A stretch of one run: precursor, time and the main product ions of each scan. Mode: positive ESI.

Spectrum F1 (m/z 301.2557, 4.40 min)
110.0703 ... 6
112.0747 ... 4
114.0906 ... 100
115.0950 ... 6
116.0692 ... 19
120.0801 ... 5
130.0654 ... 3
142.0858 ... 18
143.0899 ... 5
156.0769 ... 4
171.1499 ... 5
174.0553 ... 3
185.1648 ... 6
188.1755 ... 17
192.0942 ... 3
211.0878 ... 3
220.0869 ... 5
283.1086 ... 3
301.2588 ... 6

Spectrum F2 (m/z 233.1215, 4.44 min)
98.0224 ... 47
104.0609 ... 27
106.0642 ... 27
107.0481 ... 22
110.0711 ... 26
114.0535 ... 30
114.0909 ... 100
116.0661 ... 24
119.0562 ... 28
120.0799 ... 21
125.0699 ... 48
128.0489 ... 21
128.0682 ... 30
130.0645 ... 24
131.0623 ... 27
133.0654 ... 30
136.0372 ... 37
137.0246 ... 27
137.0688 ... 22
144.0789 ... 29
149.1040 ... 25
150.1293 ... 37
154.1225 ... 49
156.0800 ... 32
157.1339 ... 91
158.0554 ... 27
159.0950 ... 25
167.0588 ... 27
170.0820 ... 24
189.1035 ... 24
192.0897 ... 39
195.1482 ... 22
198.1311 ... 23
202.0768 ... 55
204.0904 ... 31
220.0925 ... 47

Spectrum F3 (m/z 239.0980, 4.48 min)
103.0534 ... 16
104.0600 ... 8
105.0680 ... 17
106.0404 ... 54
107.0457 ... 7
108.0485 ... 3
110.0693 ... 8
115.0532 ... 26
116.0610 ... 66
118.0643 ... 6
119.0476 ... 3
120.0797 ... 12
131.0606 ... 6
132.0806 ... 10
133.0630 ... 13
133.0880 ... 41
134.0715 ... 18
134.0916 ... 5
136.0389 ... 100
137.0418 ... 5
143.0586 ... 4
144.0805 ... 3
145.0522 ... 5
150.0547 ... 25
161.0704 ... 5
162.0551 ... 16
163.0623 ... 4
179.0814 ... 53
180.0660 ... 31
180.0871 ... 8
181.0717 ... 3
197.0918 ... 72
198.0948 ... 4
221.0923 ... 10

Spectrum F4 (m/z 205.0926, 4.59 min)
103.0534 ... 24
115.0532 ... 5
117.0560 ... 5
118.0644 ... 17
120.0798 ... 100
121.0833 ... 9
130.0637 ... 5
131.0483 ... 4
132.0799 ... 3
142.0641 ... 5
143.0716 ... 6
144.0786 ... 4
146.0596 ... 10

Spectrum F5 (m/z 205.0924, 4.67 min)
103.0535 ... 12
115.0533 ... 36
116.0577 ... 7
117.0565 ... 33
118.0641 ... 100
119.0676 ... 7
120.0793 ... 15
128.0554 ... 3
130.0647 ... 40
131.0693 ... 5
132.0807 ... 19
142.0645 ... 17
143.0725 ... 50
144.0797 ... 28
145.0842 ... 5
146.0596 ... 57
147.0621 ... 5
155.0607 ... 3
159.0912 ... 9
160.0767 ... 3
160.0952 ... 4
170.0593 ... 9
171.0637 ... 3
188.0707 ... 10
203.0828 ... 3

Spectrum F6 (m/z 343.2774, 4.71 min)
114.0902 ... 6
116.0695 ... 17
118.0641 ... 11
130.0651 ... 6
132.0799 ... 9
142.0856 ... 4
144.0659 ... 3
144.0803 ... 13
146.0596 ... 43
159.0918 ... 21
170.0600 ... 4
184.0756 ... 5
188.0704 ... 100
205.0973 ... 8

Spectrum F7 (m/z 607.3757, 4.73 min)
102.0537 ... 3
116.0697 ... 13
130.0641 ... 8
136.0751 ... 3
148.0597 ... 3
169.1336 ... 25
183.0919 ... 10
184.0757 ... 42
185.0797 ... 5
188.0719 ... 5
197.1287 ... 51
198.1322 ... 5
213.1233 ... 100
214.1270 ... 9
227.1047 ... 4
229.0971 ... 91
230.0998 ... 14
233.1284 ... 4
241.0821 ... 3
255.1128 ... 6
259.0923 ... 11
261.1235 ... 4
277.1033 ... 5
296.1967 ... 60
297.1993 ... 9
312.1914 ... 4
326.1711 ... 4
328.1284 ... 5
367.2699 ... 8
395.2649 ... 28
396.2690 ... 7
457.1728 ... 6
489.2340 ... 3
492.3176 ... 3
604.2219 ... 4
607.3798 ... 10

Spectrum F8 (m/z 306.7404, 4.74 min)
100.0743 ... 7
114.0905 ... 100
115.0941 ... 6
116.0705 ... 11
120.0797 ... 5
128.0702 ... 3
128.1059 ... 3
129.1002 ... 4
130.0502 ... 4
134.0711 ... 4
142.0856 ... 88
143.0892 ... 7
146.0257 ... 3
146.0590 ... 5
150.0911 ... 5
157.1387 ... 4
169.1337 ... 18
171.1492 ... 33
184.1409 ... 4
185.1647 ... 20
188.0714 ... 4
188.1761 ... 24
196.1339 ... 7
197.1281 ... 18
198.1296 ... 4
199.1409 ... 9
199.1799 ... 8
205.0990 ... 3
213.1226 ... 6
213.1599 ... 26
227.1749 ... 9
287.1236 ... 5
287.2418 ... 3
296.1974 ... 9
301.2571 ... 19
304.1187 ... 3

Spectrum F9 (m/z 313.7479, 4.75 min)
114.0904 ... 96
115.0937 ... 7
142.0857 ... 100
143.0890 ... 8
150.1293 ... 7
171.1492 ... 7
185.1648 ... 22
188.1756 ... 30
196.1330 ... 9
213.1597 ... 49
214.1631 ... 6
220.1678 ... 8
227.1753 ... 7
301.2599 ... 12
313.7521 ... 14

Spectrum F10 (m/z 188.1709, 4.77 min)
97.9664 ... 15
99.9474 ... 6
103.0533 ... 21
104.0547 ... 7
107.0589 ... 12
107.0714 ... 7
109.0751 ... 8
115.0529 ... 14
116.0426 ... 7
116.9636 ... 7
117.0565 ... 17
117.0702 ... 13
118.0658 ... 11
120.0786 ... 15
122.0597 ... 14
122.0934 ... 19
125.0776 ... 8
129.0588 ... 8
132.0831 ... 8
134.0945 ... 11
136.0959 ... 6
136.1123 ... 6
136.9567 ... 10
142.0650 ... 9
143.0704 ... 23
144.0439 ... 6
144.0797 ... 28
145.0757 ... 12
150.0884 ... 19
163.0867 ... 100
164.0887 ... 13
164.1071 ... 54
165.0669 ... 10
165.0996 ... 6
176.1066 ... 9
183.0918 ... 7

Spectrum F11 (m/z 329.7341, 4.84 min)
104.0515 ... 5
114.0903 ... 100
115.0935 ... 7
116.0696 ... 8
142.0856 ... 97
143.0894 ... 8
158.1003 ... 6
169.1332 ... 8
171.1494 ... 21
185.1646 ... 10
188.1758 ... 35
189.1788 ... 3
196.1333 ... 10
199.1438 ... 4
213.1615 ... 6
217.1370 ... 33
218.1394 ... 3
227.1752 ... 5
229.1549 ... 3
230.1971 ... 4
236.1538 ... 8
245.1320 ... 58
246.1345 ... 8
301.2594 ... 12
312.2286 ... 5
329.7383 ... 16

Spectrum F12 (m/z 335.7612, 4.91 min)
100.0747 ... 3
114.0904 ... 100
115.0940 ... 6
131.1284 ... 4
142.0857 ... 88
143.0893 ... 6
185.1647 ... 35
186.1681 ... 4
213.1607 ... 41
214.1639 ... 5
227.1752 ... 5
230.1977 ... 17
326.2452 ... 35
327.2485 ... 6

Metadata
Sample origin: Photorhabdus or Xenorhabdus
MS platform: impact
Preparation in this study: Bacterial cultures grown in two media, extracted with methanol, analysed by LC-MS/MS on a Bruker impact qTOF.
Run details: extract: methanol; method: Bruker impact qTOF LC-MS/MS; material: bacterial culture extract
Dataset: PhotoXeno Thai screen
Accession: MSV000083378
